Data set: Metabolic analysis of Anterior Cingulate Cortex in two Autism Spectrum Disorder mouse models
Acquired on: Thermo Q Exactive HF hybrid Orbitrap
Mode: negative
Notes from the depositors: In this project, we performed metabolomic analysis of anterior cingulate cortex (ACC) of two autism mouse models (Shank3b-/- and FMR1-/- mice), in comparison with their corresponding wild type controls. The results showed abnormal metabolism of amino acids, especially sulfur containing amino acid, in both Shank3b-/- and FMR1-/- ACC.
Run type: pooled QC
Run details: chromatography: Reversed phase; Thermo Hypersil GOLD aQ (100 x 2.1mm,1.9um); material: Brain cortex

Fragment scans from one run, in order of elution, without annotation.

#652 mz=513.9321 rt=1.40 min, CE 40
BEGIN PEAKS
- 317.977 [8]
- 302.287 [8]
- 258.105 [5]
- 251.093 [5]
- 235.974 [71]
- 191.985 [7]
- 141.017 [26]
- 59.014 [100]
END PEAKS

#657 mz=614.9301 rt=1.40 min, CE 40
BEGIN PEAKS
- 520.716 [6]
- 452.989 [6]
- 320.998 [10]
- 223.022 [14]
- 203.236 [5]
- 172.955 [8]
- 156.991 [7]
- 141.018 [100]
- 59.014 [96]
END PEAKS

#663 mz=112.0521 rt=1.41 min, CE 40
BEGIN PEAKS
- 112.075 [1]
- 112.052 [100]
END PEAKS

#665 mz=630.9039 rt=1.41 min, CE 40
BEGIN PEAKS
- 302.290 [15]
- 238.994 [24]
- 156.991 [29]
- 141.017 [100]
- 119.101 [9]
- 109.978 [8]
- 59.014 [92]
END PEAKS

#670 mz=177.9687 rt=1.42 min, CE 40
BEGIN PEAKS
- 177.968 [3]
- 151.953 [4]
- 96.970 [7]
- 91.931 [4]
- 90.924 [5]
- 80.965 [3]
- 78.959 [4]
- 59.014 [100]
END PEAKS

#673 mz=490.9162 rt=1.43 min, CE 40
BEGIN PEAKS
- 427.227 [13]
- 302.299 [18]
- 251.266 [14]
- 156.992 [38]
- 141.018 [34]
- 134.008 [13]
- 59.014 [100]
END PEAKS

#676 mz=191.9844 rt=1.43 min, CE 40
BEGIN PEAKS
- 165.926 [2]
- 150.934 [3]
- 107.926 [5]
- 59.014 [100]
END PEAKS

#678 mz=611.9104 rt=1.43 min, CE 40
BEGIN PEAKS
- 588.933 [16]
- 516.057 [16]
- 400.942 [17]
- 317.976 [30]
- 244.011 [19]
- 235.974 [49]
- 141.017 [41]
- 59.014 [100]
END PEAKS

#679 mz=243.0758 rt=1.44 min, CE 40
BEGIN PEAKS
- 153.031 [14]
- 145.099 [100]
- 145.062 [6]
- 59.014 [7]
END PEAKS

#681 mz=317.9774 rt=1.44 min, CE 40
BEGIN PEAKS
- 302.316 [2]
- 302.279 [5]
- 235.974 [52]
- 220.917 [2]
- 208.951 [4]
- 191.985 [8]
- 142.876 [2]
- 141.017 [3]
- 59.014 [100]
END PEAKS

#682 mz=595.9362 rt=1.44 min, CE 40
BEGIN PEAKS
- 505.897 [56]
- 504.514 [63]
- 317.151 [57]
- 266.894 [61]
- 59.014 [100]
END PEAKS

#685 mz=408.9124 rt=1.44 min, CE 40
BEGIN PEAKS
- 378.271 [28]
- 372.835 [29]
- 302.282 [32]
- 296.301 [34]
- 266.884 [27]
- 254.188 [26]
- 212.913 [29]
- 194.944 [28]
- 172.954 [26]
- 156.991 [95]
- 144.866 [26]
- 59.014 [100]
END PEAKS

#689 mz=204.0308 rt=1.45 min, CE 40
BEGIN PEAKS
- 204.031 [100]
- 158.698 [6]
- 121.916 [9]
- 79.619 [6]
- 71.619 [6]
- 59.014 [7]
- 54.295 [6]
END PEAKS

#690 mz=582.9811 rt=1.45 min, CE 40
BEGIN PEAKS
- 425.207 [47]
- 422.012 [46]
- 215.844 [47]
- 162.980 [37]
- 141.017 [100]
- 59.014 [69]
END PEAKS

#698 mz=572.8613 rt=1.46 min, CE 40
BEGIN PEAKS
- 302.312 [41]
- 302.276 [67]
- 278.930 [73]
- 141.017 [72]
- 131.978 [28]
- 106.977 [28]
- 98.046 [27]
- 83.903 [24]
- 59.014 [100]
END PEAKS

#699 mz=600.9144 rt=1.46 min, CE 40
BEGIN PEAKS
- 302.282 [97]
- 230.098 [35]
- 141.017 [99]
- 67.910 [31]
- 60.042 [31]
- 59.014 [100]
END PEAKS

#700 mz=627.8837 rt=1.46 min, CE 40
BEGIN PEAKS
- 574.985 [31]
- 302.284 [100]
- 235.975 [45]
- 138.174 [26]
- 99.135 [22]
- 74.026 [24]
- 59.014 [49]
END PEAKS

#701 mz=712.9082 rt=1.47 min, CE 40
BEGIN PEAKS
- 332.655 [26]
- 314.836 [29]
- 141.018 [86]
- 79.921 [20]
- 59.014 [100]
END PEAKS

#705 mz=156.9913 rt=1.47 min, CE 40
BEGIN PEAKS
- 59.014 [100]
END PEAKS

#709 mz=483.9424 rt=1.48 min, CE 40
BEGIN PEAKS
- 302.292 [100]
- 235.974 [45]
- 229.211 [41]
- 187.132 [40]
- 177.970 [59]
- 127.003 [46]
- 59.014 [84]
END PEAKS

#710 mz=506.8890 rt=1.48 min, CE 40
BEGIN PEAKS
- 454.170 [50]
- 342.662 [44]
- 302.285 [100]
- 59.014 [54]
END PEAKS

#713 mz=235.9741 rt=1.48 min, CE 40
BEGIN PEAKS
- 235.974 [5]
- 208.951 [3]
- 191.985 [8]
- 59.014 [100]
END PEAKS

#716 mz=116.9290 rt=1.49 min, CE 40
BEGIN PEAKS
- 116.929 [100]
- 100.926 [4]
- 99.926 [34]
END PEAKS

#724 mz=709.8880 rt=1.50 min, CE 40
BEGIN PEAKS
- 561.141 [44]
- 550.796 [44]
- 507.518 [42]
- 424.855 [38]
- 342.206 [42]
- 302.308 [100]
- 302.272 [81]
- 253.858 [54]
- 234.844 [41]
- 172.954 [49]
- 166.824 [39]
- 71.105 [42]
- 62.088 [37]
- 59.014 [62]
END PEAKS

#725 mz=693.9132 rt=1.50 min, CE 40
BEGIN PEAKS
- 241.624 [86]
- 121.790 [73]
- 118.231 [74]
- 86.930 [75]
- 79.463 [82]
- 59.014 [100]
- 56.430 [68]
END PEAKS

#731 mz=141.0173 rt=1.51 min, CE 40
BEGIN PEAKS
- 59.014 [100]
END PEAKS

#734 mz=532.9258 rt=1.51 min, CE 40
BEGIN PEAKS
- 207.884 [49]
- 62.677 [41]
- 59.014 [100]
END PEAKS

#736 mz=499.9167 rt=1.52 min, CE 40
BEGIN PEAKS
- 283.957 [28]
- 257.133 [32]
- 235.975 [53]
- 141.017 [39]
- 129.901 [43]
- 59.014 [100]
END PEAKS

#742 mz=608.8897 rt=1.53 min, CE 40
BEGIN PEAKS
- 557.357 [54]
- 402.202 [46]
- 302.293 [96]
- 235.973 [70]
- 162.090 [49]
- 71.933 [55]
- 59.014 [100]
END PEAKS

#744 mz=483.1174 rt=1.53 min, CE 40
BEGIN PEAKS
- 483.120 [64]
- 339.328 [58]
- 301.082 [63]
- 234.974 [67]
- 145.098 [60]
- 145.015 [100]
- 112.989 [71]
- 94.910 [47]
- 59.014 [81]
END PEAKS
